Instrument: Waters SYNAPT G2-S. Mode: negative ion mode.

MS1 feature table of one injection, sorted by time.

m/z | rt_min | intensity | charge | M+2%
407.850 | 0.22 | 3.6e2 | - | -
650.865 | 0.31 | 3.6e2 | - | -
502.904 | 0.31 | 3.6e2 | - | -
321.857 | 0.32 | 5.5e2 | - | -
366.929 | 0.36 | 5.3e2 | - | -
492.805 | 0.40 | 3.7e2 | - | -
154.948 | 0.44 | 4.9e2 | - | -
634.795 | 0.44 | 3.7e2 | - | -
322.866 | 0.47 | 4.4e2 | - | -
592.874 | 0.49 | 4.4e2 | - | -
434.918 | 0.49 | 3.6e2 | - | -
254.922 | 0.51 | 7.2e2 | - | -
394.891 | 0.51 | 4.9e2 | - | -
656.881 | 0.59 | 6.7e2 | - | -
254.916 | 0.59 | 4.1e2 | - | -
724.871 | 0.59 | 3.7e2 | - | -
164.927 | 0.64 | 5.8e2 | - | -
186.874 | 0.64 | 4.0e2 | - | -
241.012 | 0.65 | 3.4e3 | - | -
144.870 | 0.67 | 2.3e3 | - | -
465.054 | 0.67 | 2.1e3 | - | -
171.006 | 0.67 | 1.8e3 | - | -
280.019 | 0.67 | 1.2e3 | - | -
156.895 | 0.67 | 3.8e2 | - | -
259.022 | 0.69 | 2.7e3 | - | -
96.970 | 0.69 | 1.6e3 | - | -
193.815 | 0.69 | 1.5e3 | - | -
258.038 | 0.69 | 1.5e3 | - | -
289.032 | 0.69 | 1.4e3 | - | -
211.001 | 0.69 | 8.3e2 | - | -
179.842 | 0.69 | 7.0e2 | - | -
141.868 | 0.69 | 5.2e2 | - | -
287.053 | 0.71 | 2.0e3 | 1 | -
166.834 | 0.71 | 9.3e2 | - | -
161.842 | 0.71 | 7.6e2 | - | -
491.931 | 0.72 | 3.7e3 | - | -
748.060 | 0.72 | 3.7e3 | - | -
279.027 | 0.72 | 3.7e3 | - | -
308.098 | 0.72 | 2.7e3 | - | -
78.959 | 0.72 | 2.7e3 | - | -
